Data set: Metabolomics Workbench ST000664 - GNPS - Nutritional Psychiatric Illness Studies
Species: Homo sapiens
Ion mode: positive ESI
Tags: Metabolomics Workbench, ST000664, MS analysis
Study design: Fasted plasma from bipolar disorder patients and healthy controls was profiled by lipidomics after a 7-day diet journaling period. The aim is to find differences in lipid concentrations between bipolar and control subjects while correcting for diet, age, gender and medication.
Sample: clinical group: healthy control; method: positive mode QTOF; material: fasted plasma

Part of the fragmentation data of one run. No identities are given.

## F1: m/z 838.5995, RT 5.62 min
peak_mz: 780.550 838.598 184.073 753.513
Abund: 100.0 24.2 11.9 2.2

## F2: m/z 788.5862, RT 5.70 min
peak_mz: 730.534 788.589 184.074
Abund: 100.0 30.2 15.3

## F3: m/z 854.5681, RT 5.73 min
peak_mz: 854.562 577.516 184.073 837.543 851.819
Abund: 100.0 22.7 16.0 3.0 0.6

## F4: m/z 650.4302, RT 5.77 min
peak_mz: 650.433 100.112 100.123 317.196 632.456 195.037 398.331 239.162
Abund: 100.0 11.8 4.1 3.7 3.4 2.9 1.4 1.1

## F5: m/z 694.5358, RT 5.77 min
peak_mz: 579.532 694.537 407.243
Abund: 100.0 13.0 2.1

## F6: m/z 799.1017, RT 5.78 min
peak_mz: 411.046 217.018 605.072 799.104 184.073 756.547 781.086 587.049 587.076 778.531 409.737 502.318 393.030
Abund: 100.0 60.8 38.0 12.2 11.2 8.7 5.8 5.6 5.3 3.7 3.1 2.5 2.2

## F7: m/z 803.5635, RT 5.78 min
peak_mz: 620.467 744.459 219.174 184.072 220.179 598.487 619.468 743.451 743.473 609.383 221.182 146.980 759.556 745.569
Abund: 100.0 90.4 21.2 17.0 16.9 12.0 11.1 6.6 5.1 5.1 4.1 4.1 4.0 3.9

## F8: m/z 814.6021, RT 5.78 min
peak_mz: 756.550 814.601 184.074
Abund: 100.0 17.3 14.1

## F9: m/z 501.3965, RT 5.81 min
peak_mz: 483.384 501.396 396.990 117.037 341.307 483.415 341.327 427.354 397.024 341.293 107.020 199.110 195.035 409.351
Abund: 100.0 57.4 26.3 23.3 17.3 16.7 15.0 8.4 8.1 7.5 6.3 4.3 4.2 4.1

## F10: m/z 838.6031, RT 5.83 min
peak_mz: 780.549 838.602 184.074
Abund: 100.0 14.8 12.9

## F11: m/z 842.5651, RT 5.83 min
peak_mz: 784.578 184.073 842.563 725.549 783.540 780.556 783.576 780.529 185.078 825.602
Abund: 100.0 16.2 14.4 12.9 7.8 5.5 5.5 4.1 3.0 2.8

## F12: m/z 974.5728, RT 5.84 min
peak_mz: 780.550 974.578 184.073
Abund: 100.0 24.9 10.2

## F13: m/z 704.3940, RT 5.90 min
peak_mz: 184.074 185.076 686.566 702.318 125.001 184.963 86.098
Abund: 100.0 38.5 12.1 8.1 7.2 4.9 3.1

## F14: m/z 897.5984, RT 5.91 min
peak_mz: 703.570 184.073 897.597
Abund: 100.0 20.7 18.0

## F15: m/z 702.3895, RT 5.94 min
peak_mz: 184.074 685.555 429.087 185.082 223.066 341.034 371.105 355.073 125.000 700.264 185.069 684.571
Abund: 100.0 7.7 7.6 4.8 4.2 4.0 3.5 3.4 3.1 2.9 2.3 2.2

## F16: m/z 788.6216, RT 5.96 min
peak_mz: 788.621 184.074 647.498 603.532 730.530 782.565 599.501 728.525 605.517 361.272 770.618 125.000 729.508
Abund: 100.0 22.5 18.8 10.0 2.7 2.4 1.1 1.0 0.7 0.7 0.6 0.5 0.5

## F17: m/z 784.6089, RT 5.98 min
peak_mz: 184.073 185.076 186.078 782.052 125.000
Abund: 100.0 41.2 17.7 8.7 3.8

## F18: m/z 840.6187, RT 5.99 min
peak_mz: 782.563 840.618 184.073
Abund: 100.0 14.1 13.1

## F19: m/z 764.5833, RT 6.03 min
peak_mz: 706.534 623.500 184.073 756.550 337.272
Abund: 100.0 88.7 30.6 7.6 7.2

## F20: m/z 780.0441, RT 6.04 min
peak_mz: 184.073 720.456 596.463 721.463 597.468 756.549 595.468 778.523 146.979 778.026 719.448 758.544 574.496 757.570
Abund: 100.0 38.7 33.9 13.1 9.8 9.4 8.0 7.9 3.3 3.1 3.0 2.9 2.4 2.2

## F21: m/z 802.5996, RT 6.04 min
peak_mz: 744.550 184.073 743.463 619.472 619.441 783.567
Abund: 100.0 15.8 10.6 10.5 2.8 2.3

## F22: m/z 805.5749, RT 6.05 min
peak_mz: 746.477 622.487 600.500 621.481 184.074 745.477 146.982
Abund: 100.0 85.2 15.3 14.0 13.2 10.4 7.4

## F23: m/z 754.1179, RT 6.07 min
peak_mz: 695.460 571.463 694.502 549.486 751.570 570.513 729.582 184.072 146.982 599.499 565.518 752.572 569.505 692.492
Abund: 100.0 47.5 29.2 20.1 19.5 19.0 14.6 12.0 11.7 8.5 8.0 8.0 6.1 5.7

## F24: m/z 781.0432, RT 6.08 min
peak_mz: 184.073 781.050 721.465 597.474 185.077 598.469 596.467 722.459 125.000 720.456 779.535
Abund: 100.0 14.5 14.4 14.3 6.0 4.2 4.0 3.8 3.5 2.6 2.4

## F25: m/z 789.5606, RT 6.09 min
peak_mz: 789.551 731.595 604.535 184.073 648.514 603.529 648.543 751.569 730.591 600.511 185.077 729.579 729.523 478.330
Abund: 100.0 24.9 18.5 9.0 6.2 5.4 4.4 3.4 3.0 2.3 1.9 1.9 1.9 1.5

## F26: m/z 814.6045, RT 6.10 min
peak_mz: 756.550 184.074 629.538
Abund: 100.0 16.2 5.3

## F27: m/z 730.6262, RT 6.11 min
peak_mz: 184.075 185.078 712.581 125.002 728.253
Abund: 100.0 21.7 5.8 3.5 3.5

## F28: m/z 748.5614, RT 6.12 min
peak_mz: 748.567 184.075 528.508 732.552 690.544 546.523 719.016 528.536 607.519 125.006 708.491 185.082 607.487 600.490
Abund: 100.0 14.4 6.1 5.3 5.2 4.2 3.8 2.4 1.9 1.8 1.5 1.4 1.4 1.4

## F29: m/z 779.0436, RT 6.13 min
peak_mz: 729.582 184.075 595.469 720.463 732.549 719.457 733.558 751.570 728.565 734.563 596.486 727.589 779.049 733.524
Abund: 100.0 95.5 81.3 73.8 67.4 62.1 51.4 50.6 47.9 37.7 35.1 27.3 25.6 25.3

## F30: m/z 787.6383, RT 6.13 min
peak_mz: 729.587 727.566 184.075 728.497 728.450 668.481 544.501 659.425 185.075 668.512 478.333 547.556 623.501 711.592
Abund: 100.0 41.3 40.2 5.8 5.6 5.6 4.1 3.7 3.4 3.3 3.0 3.0 2.3 2.3

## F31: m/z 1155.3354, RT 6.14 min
peak_mz: 1155.343 806.552 806.582 184.070 830.564 726.539 829.537 805.462 751.542 807.560 751.570
Abund: 100.0 96.0 58.4 20.8 16.1 15.1 12.1 7.9 7.7 4.0 3.8

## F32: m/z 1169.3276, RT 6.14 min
peak_mz: 828.541 1169.336 829.574 705.605 727.564 725.535 727.594 769.474 728.542 778.556 726.561 805.538 754.550 725.566
Abund: 100.0 90.7 76.4 31.9 30.7 28.9 28.2 24.5 23.9 21.2 20.4 17.9 15.4 15.3

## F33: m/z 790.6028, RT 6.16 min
peak_mz: 732.550 790.594 184.074 369.351 404.388
Abund: 100.0 23.3 16.9 8.9 2.9

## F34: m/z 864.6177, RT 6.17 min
peak_mz: 806.563 864.617 184.074
Abund: 100.0 11.6 11.2

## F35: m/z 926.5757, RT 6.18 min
peak_mz: 732.550 926.577 184.074 828.551
Abund: 100.0 26.0 11.2 3.0

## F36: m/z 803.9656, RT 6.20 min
peak_mz: 783.565 184.074 782.568 784.573 621.482 745.473 185.077 745.564 186.078 783.961 801.990 125.000
Abund: 100.0 88.8 78.9 28.4 19.6 16.1 12.3 3.0 2.7 2.3 2.1 2.1

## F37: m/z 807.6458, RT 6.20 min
peak_mz: 184.074 185.076 804.982 125.001 184.964 86.099 496.335 497.342 184.851 624.501 551.329
Abund: 100.0 37.6 20.7 9.0 6.1 4.2 3.5 3.2 2.7 2.3 2.2

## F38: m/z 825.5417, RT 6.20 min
peak_mz: 825.537 478.330 550.317 184.074 767.573 550.341 808.584 809.589 806.550 623.494 642.509 806.578 697.426 185.079
Abund: 100.0 13.2 11.4 8.2 8.0 7.0 5.8 5.4 5.3 4.6 4.3 4.0 3.7 2.6

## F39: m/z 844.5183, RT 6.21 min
peak_mz: 844.518 785.444 786.577 628.538 184.073 785.573 645.486 783.567 661.450 828.542 769.481 827.568 623.491 785.607
Abund: 100.0 22.1 16.2 6.1 3.3 2.5 2.2 1.7 1.6 1.5 1.3 1.3 0.9 0.9

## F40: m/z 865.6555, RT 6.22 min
peak_mz: 807.569 184.074 806.565
Abund: 100.0 10.9 7.3

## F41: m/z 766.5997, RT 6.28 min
peak_mz: 758.566 184.074 625.507 581.540 624.500
Abund: 100.0 32.8 23.5 6.6 3.5

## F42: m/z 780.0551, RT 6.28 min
peak_mz: 759.568 758.563 760.571 184.074 721.474 597.482 185.076 575.509
Abund: 100.0 74.7 48.1 38.4 18.0 13.7 4.9 3.6

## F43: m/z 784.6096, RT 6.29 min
peak_mz: 184.074 185.077 186.078 782.050 125.000
Abund: 100.0 43.2 18.4 9.6 4.1

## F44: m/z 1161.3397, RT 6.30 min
peak_mz: 782.561 758.568 759.566 781.551 780.550 1161.342 783.572 805.550 184.073 804.543 806.561 760.573 721.473
Abund: 100.0 58.3 22.0 20.8 20.2 17.0 15.6 13.5 10.6 8.8 6.8 4.7 2.1

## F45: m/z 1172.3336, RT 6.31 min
peak_mz: 804.544 782.564 780.552 758.568 1172.339 759.566 793.601 184.075 805.557 781.542 780.505 794.574 783.579 760.571
Abund: 100.0 78.2 63.9 61.0 35.4 27.3 19.2 16.1 14.4 12.7 10.7 8.1 8.0 7.9

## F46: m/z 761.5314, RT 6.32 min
peak_mz: 184.074 185.076 186.078 759.133 187.080 125.000
Abund: 100.0 53.2 41.2 9.7 6.3 3.7

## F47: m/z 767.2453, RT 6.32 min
peak_mz: 758.564 759.570 184.074
Abund: 100.0 27.8 20.9

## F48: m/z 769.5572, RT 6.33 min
peak_mz: 580.534 758.566 184.073 579.533 721.471 752.547 597.484 759.574 760.570 761.574 762.580
Abund: 100.0 63.8 18.2 12.6 11.6 9.0 7.3 7.3 4.6 4.1 2.0

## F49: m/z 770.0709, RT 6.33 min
peak_mz: 758.564 759.572 580.537 184.074 721.479 581.539 722.478 597.485 598.488 579.528 760.573 575.499 185.079 146.982
Abund: 100.0 83.1 47.9 39.3 15.4 14.6 13.3 13.0 8.6 6.4 5.8 3.5 3.0 2.7

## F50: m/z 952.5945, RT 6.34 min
peak_mz: 758.567 952.596 184.074
Abund: 100.0 21.0 10.6

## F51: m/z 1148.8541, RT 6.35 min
peak_mz: 758.564 780.548 781.544 759.563 1148.838 782.561 184.074 721.477 597.479 722.469
Abund: 100.0 90.0 54.7 43.0 27.6 14.9 10.6 7.8 2.9 2.7

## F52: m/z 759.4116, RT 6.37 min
peak_mz: 184.073 185.075 757.136 125.000 184.962 497.341 184.850 86.098 496.336 576.503 503.329 166.062
Abund: 100.0 35.9 18.0 10.5 7.0 4.9 4.6 4.3 4.0 3.1 2.4 2.1

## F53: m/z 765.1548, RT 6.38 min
peak_mz: 580.535 624.501 579.531 623.500 748.535
Abund: 100.0 77.9 72.2 22.5 3.1

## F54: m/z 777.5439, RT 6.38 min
peak_mz: 777.543 502.327 478.329 184.073 758.567 649.418 575.507 443.259 637.420 479.328 503.330 185.075 759.601 759.564
Abund: 100.0 14.6 9.3 6.1 6.0 4.4 4.0 1.8 1.7 1.5 1.4 1.4 1.3 1.2

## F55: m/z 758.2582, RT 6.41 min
peak_mz: 184.074 756.136 125.001 184.964 496.336 184.851 185.070 86.099 502.324 185.170 575.497 478.324 166.063
Abund: 100.0 17.8 9.6 8.1 7.4 4.8 4.4 4.2 4.1 3.9 3.3 2.6 2.1

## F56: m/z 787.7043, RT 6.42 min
peak_mz: 184.074 185.077 186.078 785.065 187.081 125.001
Abund: 100.0 45.4 32.8 7.8 4.6 2.8

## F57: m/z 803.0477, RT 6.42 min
peak_mz: 803.054 502.327 184.073 786.588 784.571 504.349 787.606 601.514 504.329 185.075 787.554 784.605 788.448 186.077
Abund: 100.0 34.2 32.4 31.5 26.0 17.4 13.2 11.5 9.3 9.1 8.8 8.8 5.9 4.6

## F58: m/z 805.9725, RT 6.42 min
peak_mz: 785.582 784.580 184.074 786.588 747.490 623.496 747.567 185.078 601.516 759.568
Abund: 100.0 88.9 76.5 26.2 22.6 20.7 14.4 4.6 4.0 2.4

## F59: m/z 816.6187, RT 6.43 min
peak_mz: 758.564 184.074
Abund: 100.0 16.1

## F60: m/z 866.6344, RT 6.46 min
peak_mz: 808.582 866.630 184.073
Abund: 100.0 20.2 10.9
